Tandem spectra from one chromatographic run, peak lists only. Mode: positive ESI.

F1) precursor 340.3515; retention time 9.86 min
88.0738|20  340.3504|100

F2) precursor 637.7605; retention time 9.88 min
87.0420|33  89.0568|39  99.0776|20  103.0735|23  108.0864|20  115.0753|31  117.0888|100  133.0828|36  144.0736|21  157.1200|39  175.1275|55  233.1699|19  284.8129|20  305.1492|22  313.1964|19  331.2072|24  375.2252|20  389.2464|35  407.2182|20  419.2320|25  421.2311|20  433.2651|32  447.2815|25  467.3016|23  491.3055|33  493.2866|21  505.3313|32  506.3307|20  545.3499|20  622.4149|25  634.7379|52  635.0673|24  635.6431|28  635.8873|25

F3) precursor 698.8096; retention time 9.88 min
87.0430|11  108.0836|25  117.0888|32  133.0842|11  157.1183|18  175.1307|33  215.1414|10  223.0593|47  225.0374|14  233.1711|21  281.0469|11  285.0040|24  297.0778|9  299.0577|53  300.0555|9  355.0638|100  356.0635|29  359.0213|55  371.0940|24  371.2248|9  380.2373|10  389.2474|12  409.2627|17  429.0797|24  438.2791|18  438.7839|9  447.2822|27  467.3000|18  467.8038|13  496.3231|10  496.8212|9  505.3239|17  525.3470|10  563.3616|16  621.4029|18  679.4439|14

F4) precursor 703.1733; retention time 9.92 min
99.0776|17  115.0726|17  117.0884|45  133.0827|15  157.1201|22  175.1297|28  184.0717|20  223.0596|60  225.0371|25  233.1736|23  285.0048|24  299.0558|63  300.0547|14  355.0638|100  356.0634|36  357.0628|17  359.0239|46  360.0207|15  371.0943|21  380.2393|21  389.2416|30  409.2585|35  409.7625|14  429.0847|22  438.2814|33  438.7794|16  447.2816|35  467.3019|36  467.8029|15  496.3195|23  505.3271|18  525.3406|18  554.3629|15  563.3676|28  621.4062|33  679.4469|30

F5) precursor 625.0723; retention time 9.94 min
331.9485|1  393.9621|2  413.9699|1  415.9658|1  455.9761|3  475.9829|3  477.9792|5  539.9963|10  540.9966|2  558.0063|4  622.0165|100  623.0204|17  625.0709|6

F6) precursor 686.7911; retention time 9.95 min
87.0422|19  89.0544|26  99.0762|44  108.0837|36  115.0726|52  117.0887|100  133.0850|20  157.1195|40  175.1293|55  177.1088|23  233.1704|26  282.2723|24  310.3076|16  389.2065|23  410.2475|22  419.2576|31  463.2747|20  482.3057|20  507.2940|16  579.3594|19  595.3558|26  609.3721|20  621.3864|27  623.3873|26  637.3916|16  651.4137|23  653.3949|20  666.6193|24  668.4265|17  681.3948|24  683.0952|16  683.4106|17  683.4462|24  683.7731|33  684.1086|25  684.4409|18

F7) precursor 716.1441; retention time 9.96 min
87.0424|31  99.0790|23  103.0359|15  115.0745|23  117.0886|70  133.0833|35  157.1196|30  175.1297|43  177.1108|27  233.1674|37  313.1900|19  380.2446|18  389.2450|21  408.2542|15  429.2766|18  437.2617|14  438.2795|18  447.2863|35  467.2997|18  489.3044|15  491.3134|23  505.3157|20  538.5156|41  549.3423|15  556.5184|15  563.3671|38  621.4005|16  665.4503|15  679.4486|25  712.4505|100  712.7843|78  713.1182|57  713.4075|19  713.4553|16

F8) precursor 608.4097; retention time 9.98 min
87.0384|27  89.0602|47  108.0816|41  115.0724|73  117.0873|100  157.1037|28  158.0896|32  175.1285|59  177.1129|26  191.1261|30  216.1392|27  233.1707|48  284.8045|37  331.1992|33  333.1841|43  344.2116|25  351.2173|30  352.7083|29  371.2332|29  389.2449|70  391.2143|39  405.2387|26  409.2602|52  410.2534|34  424.2720|26  433.2661|39  439.2689|39  447.2742|61  468.2903|42  505.3290|36  507.3057|42  563.3721|52  565.3343|45  608.4014|27

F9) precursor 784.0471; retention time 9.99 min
87.0422|11  99.0775|23  108.0839|11  115.0739|23  117.0882|81  157.0978|16  157.1199|37  175.1294|72  186.1212|40  206.1339|11  215.1404|19  233.1716|26  244.1605|12  291.2108|19  302.2008|11  313.1880|14  331.2063|16  371.2354|14  389.2408|45  390.2484|19  447.2837|60  448.2857|15  505.3232|54  506.3261|17  563.3677|53  621.4067|41  622.4081|21  679.4421|42  680.4490|17  737.4904|37  738.4922|22  780.8334|100  781.1669|89  781.5093|87  781.8406|55  782.1718|20

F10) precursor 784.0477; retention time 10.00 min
87.0416|23  99.0785|25  108.0834|16  115.0734|17  117.0891|88  137.1042|10  157.1005|30  157.1188|47  175.1286|65  177.1129|11  186.1212|29  233.1688|36  244.1633|13  313.1901|14  331.2029|17  371.2331|17  389.2456|63  390.2446|14  445.2782|11  447.2814|62  448.2878|19  505.3256|59  506.3214|12  563.3625|63  564.3705|22  621.4014|49  622.4056|12  679.4448|36  680.4518|13  737.4912|30  780.8279|92  781.1674|100  781.5015|54  781.8373|46  782.1698|14  782.5148|11

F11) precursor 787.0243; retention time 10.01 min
81.0289|2  87.0421|2  99.0796|4  115.0726|4  117.0879|9  133.0842|2  157.1005|5  175.1282|8  186.1199|6  215.1404|2  233.1707|7  244.1628|2  291.2107|2  313.1944|2  331.2022|2  371.2342|2  389.2437|10  390.2444|2  447.2844|11  448.2892|4  505.3225|8  506.3302|3  563.3661|9  564.3684|3  621.4078|9  622.4114|3  679.4431|5  680.4502|2  737.4885|6  738.4818|2  784.1841|4  784.5197|5  784.8544|3  785.1808|2  785.5159|9  787.0258|100

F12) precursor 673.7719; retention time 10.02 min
89.0585|6  99.0778|13  115.0721|4  117.0877|13  133.0845|7  157.1187|5  175.1278|5  177.1091|6  195.1094|4  233.1691|8  323.1985|5  361.2089|5  375.2240|4  381.7348|4  403.2392|6  410.2489|5  417.2717|6  419.2495|6  433.2276|5  435.2608|4  447.2646|5  449.2561|6  460.2950|5  463.2811|5  475.3018|4  477.2863|5  491.3097|4  505.3095|7  521.3242|5  535.3335|5  563.3539|4  637.3889|4  651.4130|8  653.4097|5  667.4018|5  673.7687|100

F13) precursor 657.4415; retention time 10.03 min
87.0400|25  99.0793|24  108.0826|22  115.0710|25  117.0884|100  133.0839|44  157.1199|42  175.1319|58  233.1685|26  347.1967|32  366.2176|20  388.2393|34  405.2299|21  410.2464|28  417.2486|30  419.2535|24  447.2854|25  477.2911|23  482.2953|21  505.3305|32  507.2960|22  521.3148|21  535.3399|27  548.3458|22  551.3458|29  565.3501|32  593.3774|28  623.3812|28  637.4006|29  651.4197|37  654.0898|49  654.4285|70  654.7593|21

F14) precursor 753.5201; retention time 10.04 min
87.0421|6  99.0785|10  115.0719|12  117.0876|16  133.0829|6  137.1037|5  157.1004|5  157.1214|6  172.1058|7  175.1300|11  177.1092|5  186.1211|5  233.1682|10  291.2097|5  361.2123|5  389.2397|5  395.2485|6  419.2531|5  424.2672|7  438.2777|7  447.2855|10  467.2953|8  477.2968|8  482.3031|6  496.3175|5  505.3268|5  511.3256|4  540.3524|5  621.3986|4  709.4558|10  737.4664|5  738.4921|5  750.7877|8  751.1371|12  751.4786|71  751.8154|100

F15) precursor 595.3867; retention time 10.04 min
89.0585|4  117.0883|7  175.1280|6  186.1199|4  233.1718|4  284.8056|5  309.3203|4  310.3058|34  311.3179|5  312.3129|4  313.1971|5  327.3348|6  351.2195|5  389.2390|8  402.2467|4  405.2443|6  433.2667|4  446.2830|4  447.2808|13  475.8080|4  505.3226|8  521.3123|6  579.3465|6  595.3845|100

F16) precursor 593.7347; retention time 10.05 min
115.0726|17  117.0890|37  157.1036|23  233.1717|21  309.3194|26  310.3013|100  311.3072|35  327.3310|36  328.3357|25  347.2012|18  389.2456|39  405.2364|27  438.2839|17  446.2788|17  447.2789|23  505.3183|29  563.3635|18  591.6249|20

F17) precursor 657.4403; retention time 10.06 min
87.0417|39  89.0578|31  99.0780|75  115.0726|39  117.0880|100  133.0834|41  157.1192|84  175.1285|80  177.1084|53  233.1681|32  291.2124|34  347.1969|34  371.2282|41  377.2054|33  388.2357|41  389.2389|47  433.2639|46  435.2492|39  447.2820|71  463.2774|34  468.2859|35  477.2910|38  482.2909|40  490.3092|45  491.3036|37  535.3397|33  549.3484|37  593.3721|32  621.4103|35  637.3995|42  651.4214|34  654.0773|41  654.4268|40  654.7567|34  655.9229|36

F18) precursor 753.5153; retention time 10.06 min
87.0411|7  99.0774|16  115.0714|12  117.0897|20  144.0757|7  157.1203|20  175.1290|20  186.1197|6  191.1260|6  337.2039|6  380.2409|7  389.2372|6  395.2424|9  409.2547|10  424.2673|8  429.2684|6  433.2609|6  447.2782|11  453.2843|12  453.7842|6  477.2997|6  483.3053|8  496.3153|6  505.3286|8  511.3298|7  535.3394|7  549.3394|6  563.3643|7  569.8738|9  651.4167|6  709.4517|7  737.4988|8  750.7775|9  751.1339|14  751.4813|88  751.8168|100

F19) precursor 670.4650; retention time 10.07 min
89.0572|21  99.0783|25  108.0829|13  115.0739|15  117.0888|29  133.0824|24  157.1210|15  175.1302|29  177.1094|15  186.1155|10  233.1693|21  349.1706|20  371.2342|14  389.2461|19  407.2198|20  409.2535|16  418.2414|10  431.2530|11  447.2814|35  465.2526|10  475.2941|10  477.2935|13  505.3239|22  505.8035|10  534.3327|13  563.3564|26  621.3983|21  639.3835|16  644.7554|12  665.4243|11  666.9366|14  667.1814|19  667.4334|31  668.0905|70  668.4230|100  668.7543|51

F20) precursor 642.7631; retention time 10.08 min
99.0782|56  115.0734|25  117.0880|100  133.0810|37  157.1194|39  175.1274|31  177.1099|21  255.1498|22  347.1932|49  361.2119|33  366.2248|21  389.2391|31  391.2259|22  395.2415|41  401.2453|23  405.2352|23  419.2478|52  447.2795|49  449.2578|25  463.2788|22  467.3110|21  477.2897|21  505.3250|31  521.3071|22  535.3318|23  563.3699|28  564.3597|27  579.3367|24  593.3701|32  609.3649|22  637.3937|36  639.4012|44  639.7446|53  640.0743|34  640.4022|52

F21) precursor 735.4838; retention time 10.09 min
81.0284|19  87.0405|24  89.0570|28  99.0760|43  115.0729|50  117.0882|100  133.0812|60  144.0733|17  157.1178|56  175.1281|91  177.1108|34  186.1191|28  233.1679|21  363.1915|27  389.2382|21  403.2448|19  431.2686|22  438.2779|30  447.2788|28  460.2918|19  461.2866|23  467.2973|23  477.3024|19  491.3057|18  505.3110|32  518.8363|18  519.3148|19  563.3461|25  679.4466|20  709.4524|17  725.4263|19  731.7765|22  732.1354|22  732.4597|28  733.1347|21

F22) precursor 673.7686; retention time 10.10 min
81.0297|6  87.0419|9  89.0574|8  115.0734|5  117.0873|13  144.0742|5  175.1292|14  177.1095|5  233.1683|14  284.8123|4  331.2014|6  349.1716|9  360.2002|7  389.2354|12  407.2159|5  417.2377|5  425.2539|5  438.2771|5  447.2703|10  505.3222|12  506.3285|5  534.3204|6  562.3380|4  563.3571|9  581.3329|7  607.3881|6  621.4051|13  639.3704|8  653.4092|4  671.4128|5  673.7638|100

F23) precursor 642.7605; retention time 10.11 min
87.0421|22  89.0582|24  99.0769|56  117.0878|100  133.0817|50  157.1176|45  175.1293|79  177.1080|29  233.1707|28  389.2403|53  403.2385|26  405.2314|34  429.2668|23  447.2830|55  449.2574|33  505.3237|32  507.3025|28  526.3250|20  535.3275|22  549.3382|20  563.3553|33  593.3738|22  607.3701|23  609.3563|31  621.3979|29  623.3770|29  639.1447|22  639.3981|44  639.7426|22

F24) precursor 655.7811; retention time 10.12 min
87.0436|14  99.0772|27  115.0707|20  117.0879|56  133.0857|14  157.1176|27  173.0933|12  175.1273|30  177.1104|15  233.1668|24  331.2012|12  359.2156|12  367.2061|13  371.2357|18  375.2231|13  388.2252|12  389.2430|22  396.2241|12  409.2520|16  425.2461|16  433.2652|13  447.2736|35  454.2783|15  479.2651|15  505.3182|27  512.3063|12  563.3625|25  579.3702|12  595.3533|12  653.4063|100  653.7433|66  654.0844|71

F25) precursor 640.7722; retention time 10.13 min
89.0558|58  99.0784|59  117.0885|100  133.0809|33  157.1198|30  175.1277|74  177.1070|46  233.1663|45  255.1508|29  313.1894|36  319.1604|33  377.2028|48  389.2385|80  409.2593|26  432.2601|37  435.2467|39  447.2805|56  490.2993|28  491.2861|27  505.3155|37  506.3221|28  507.2982|29  548.3392|26  563.3561|69  564.3635|27  609.3596|31  621.3931|47  622.3987|33  637.4022|34  638.7314|66  638.8931|31  639.0568|45

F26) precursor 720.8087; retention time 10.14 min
89.0567|24  99.0766|40  108.0830|21  115.0717|42  117.0868|100  133.0821|51  157.1181|57  158.0893|19  166.1205|26  175.1281|80  177.1070|42  186.1203|31  233.1694|60  264.2626|39  265.2663|20  319.1626|19  409.2544|30  418.2436|21  421.2281|24  438.2755|23  447.2765|24  449.2590|21  505.3151|20  525.3419|24  563.3535|24  607.3765|19  621.4043|35  681.4207|19  695.4352|28  697.4294|25  717.1152|33  717.4433|36  717.7889|44  718.1272|22  718.4673|23  720.8036|36

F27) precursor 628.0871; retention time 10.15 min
117.0883|100  157.1204|44  175.1269|96  177.1085|56  223.0551|43  299.0548|42  331.2008|40  361.2139|40  375.2234|42  388.2347|40  389.1999|42  389.2411|49  391.2261|41  410.2494|49  417.2522|60  419.2502|53  433.2608|47  447.2784|98  449.2561|47  463.2788|47  468.2887|65  497.3170|53  505.3201|65  535.3231|55  563.3574|62  579.3597|46  621.3959|47  623.3860|60  624.7300|53  625.0612|49

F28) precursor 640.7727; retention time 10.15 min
87.0414|23  99.0779|28  117.0882|53  133.0817|50  137.1026|21  175.1276|36  177.1096|26  244.1628|19  261.1266|25  331.2014|18  345.1998|20  371.2280|18  389.2430|39  403.2256|26  409.2543|19  435.2419|44  439.2682|21  447.2825|78  448.2829|26  461.2821|29  490.3005|20  491.3018|34  493.2801|31  505.3124|47  506.3283|20  519.3196|21  551.3298|32  563.3599|29  564.3618|20  609.3691|32  621.3979|30  637.3852|20  638.7357|100  639.0724|82

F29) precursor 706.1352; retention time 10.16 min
87.0408|10  99.0779|18  108.0831|11  115.0717|14  117.0886|28  133.0828|13  157.1174|18  175.1288|25  177.1075|11  184.0688|16  186.1206|15  233.1664|10  313.1947|10  351.2191|10  371.2322|10  380.2373|23  389.2381|13  391.2202|8  409.2551|19  409.7637|9  419.2491|9  438.2776|17  447.2783|17  449.2673|9  467.3000|9  467.7977|10  496.3180|19  496.8182|8  505.3209|21  525.3312|10  563.3632|26  621.4019|15  679.4420|23  702.7744|9  703.4529|12  706.1347|100

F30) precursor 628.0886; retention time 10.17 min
87.0420|42  99.0809|31  117.0864|100  157.1017|38  157.1186|48  175.1259|58  223.0573|30  233.1676|47  313.1886|56  355.0624|36  375.2256|39  389.2429|93  391.2231|47  405.2412|35  429.2697|30  439.2711|40  447.2794|82  449.2616|52  463.2827|42  468.2884|33  505.3244|82  507.3008|43  549.3518|39  555.3505|34  563.3637|65  565.3430|42  621.4000|52  622.4104|38  623.3830|63  625.3939|39

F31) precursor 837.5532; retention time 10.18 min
87.0411|3  99.0771|5  115.0728|3  117.0884|10  118.0897|2  157.1007|4  157.1185|6  175.1289|8  186.1207|4  208.1333|2  219.1524|2  233.1696|3  244.1633|2  317.1855|2  331.2007|3  375.2231|3  389.2463|6  433.2610|4  447.2798|5  491.3068|5  505.3262|5  549.3484|6  563.3663|5  607.3862|4  621.3969|3  665.4219|5  679.4421|4  723.4650|4  737.4832|4  781.5083|3  785.5038|3  785.8338|3  786.1714|2  833.5425|2  833.8867|3  837.5543|100

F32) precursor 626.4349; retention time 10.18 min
87.0409|7  115.0724|9  117.0881|15  133.0812|6  157.1210|5  175.1284|13  177.1065|5  223.0590|9  233.1680|8  313.1923|7  355.0613|6  375.2249|6  381.2229|5  389.2410|13  391.2234|11  410.2481|8  410.7477|6  439.2710|5  447.2844|16  449.2646|9  468.2880|8  491.3067|5  505.3218|14  507.2942|6  540.9895|7  559.0086|6  563.3635|9  564.3634|6  565.3387|6  621.3999|9  622.0107|5  623.0164|100  623.3817|6  624.0153|34  624.3897|7  624.7359|6

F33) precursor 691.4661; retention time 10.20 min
89.0571|46  99.0781|39  115.0723|68  117.0890|100  133.0823|49  137.1015|29  157.1201|46  175.1309|76  177.1088|25  186.1172|26  190.8971|45  233.1728|28  377.2048|25  405.2323|28  417.2577|27  419.2579|31  447.2712|40  449.2599|35  453.2818|27  463.2789|25  475.2916|25  477.2937|25  505.3189|30  563.3684|27  565.3447|27  579.3576|27  623.3849|32  637.4015|38  651.4135|30  681.4215|24  688.1053|73  688.4470|68  688.7810|55  689.1879|31  689.4462|43  691.4737|28

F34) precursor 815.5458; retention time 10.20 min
81.0287|2  99.0786|4  115.0729|4  117.0892|13  151.0814|2  157.1011|5  157.1189|6  175.1304|11  186.1200|5  215.1429|4  233.1699|4  244.1603|4  255.1522|2  273.1808|2  313.1945|4  331.2028|2  371.2302|3  389.2381|8  390.2498|2  447.2822|13  448.2868|4  503.3098|2  505.3245|9  506.3227|2  561.3473|2  563.3630|9  564.3652|3  621.4035|7  622.4133|4  679.4454|9  680.4462|3  737.4910|7  738.4916|2  795.5315|3  796.5294|2  815.5455|100

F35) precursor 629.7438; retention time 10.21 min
99.0787|3  108.0838|3  115.0730|7  117.0881|7  133.0820|5  157.1191|3  175.1292|5  186.1191|3  233.1675|3  244.1619|3  285.0031|3  299.0554|5  313.1918|3  331.1977|3  355.0636|4  373.2334|3  381.7267|3  389.2427|10  390.2471|4  391.2247|6  409.2567|4  410.2508|4  439.2616|3  447.2823|9  449.2635|4  491.3142|3  505.3247|7  506.3275|3  526.3149|3  563.3629|7  565.3403|3  616.4626|3  621.3949|7  623.3911|4  627.8989|3  629.7423|100

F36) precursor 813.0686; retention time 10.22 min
87.0426|14  99.0783|34  108.0831|19  115.0731|28  117.0889|100  133.0833|11  157.1006|33  157.1194|28  175.1287|60  176.1329|10  186.1205|29  215.1446|16  233.1711|41  244.1663|11  291.2119|12  313.1925|20  331.2018|12  371.2280|12  389.2434|62  390.2454|13  447.2856|54  448.2892|17  505.3243|61  506.3315|20  563.3651|51  564.3679|19  621.4071|52  622.4092|19  679.4487|49  680.4512|18  737.4880|41  738.4927|16  755.1718|12  795.5319|34  796.5358|13  810.1827|13

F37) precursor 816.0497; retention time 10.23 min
99.0789|4  115.0716|3  117.0883|10  157.0996|3  157.1193|4  175.1300|5  186.1207|7  197.1105|2  215.1395|2  233.1715|5  273.1790|2  313.1950|2  331.2056|2  371.2327|2  389.2422|8  390.2507|2  445.2651|2  447.2845|11  448.2885|2  503.3127|2  505.3244|10  506.3318|4  561.3510|2  563.3673|11  564.3702|4  619.3939|2  621.4078|10  622.4084|4  679.4467|8  680.4481|4  737.4892|7  738.4971|3  795.5291|4  796.5332|2  814.5433|7  816.0491|100

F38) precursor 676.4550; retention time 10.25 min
87.0425|65  99.0780|75  115.0738|69  117.0889|100  133.0843|57  157.1184|61  175.1310|85  177.1096|33  233.1710|40  377.2075|34  391.2209|44  405.2375|41  410.2520|34  417.2530|32  432.2592|33  447.2808|43  449.2644|32  463.2820|33  477.2961|35  491.3051|56  505.3188|35  535.3292|35  579.3558|53  593.3741|44  607.3889|40  637.3995|48  651.4116|42  652.4224|33  665.4287|34  673.4336|81  673.7677|71  674.0997|65  674.4423|32

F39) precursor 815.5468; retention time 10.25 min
99.0786|4  115.0733|2  117.0891|8  157.1016|5  157.1186|5  175.1305|10  186.1218|7  215.1432|3  233.1722|4  244.1623|2  273.1855|2  313.1934|2  331.2028|3  371.2358|2  389.2460|9  390.2487|2  403.2411|2  429.2767|2  447.2856|11  448.2863|3  487.3165|2  505.3250|10  506.3289|3  561.3544|2  563.3641|8  564.3735|2  619.3845|2  621.4092|10  622.4022|3  679.4465|8  680.4495|3  737.4886|7  738.4915|3  795.5258|5  796.5314|3  815.5469|100

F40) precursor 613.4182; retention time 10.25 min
99.0775|29  108.0825|28  117.0893|99  165.0955|31  175.1288|49  186.1173|27  299.1845|30  342.2154|27  347.1978|53  371.2279|28  380.2372|42  388.2321|33  389.2440|58  405.2395|59  409.7694|32  417.2546|52  429.2754|32  433.2654|35  438.2782|49  446.2785|27  447.2858|100  463.2814|35  475.3002|78  504.3176|27  505.3214|78  521.3200|46  562.3475|31  563.3706|60  579.3702|37  610.0657|30  611.3905|29

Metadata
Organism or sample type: Rattus norvegicus
Acquired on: impact
Preparation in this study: Cecal contents weighed and extracted with added solvent in deep-well plate; C18 reversed-phase UHPLC, Bruker maXis Impact, positive mode LC-MS/MS.
Method: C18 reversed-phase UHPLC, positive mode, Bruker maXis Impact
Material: cecal content
Tags: GNPS, Metabolomics
Accession: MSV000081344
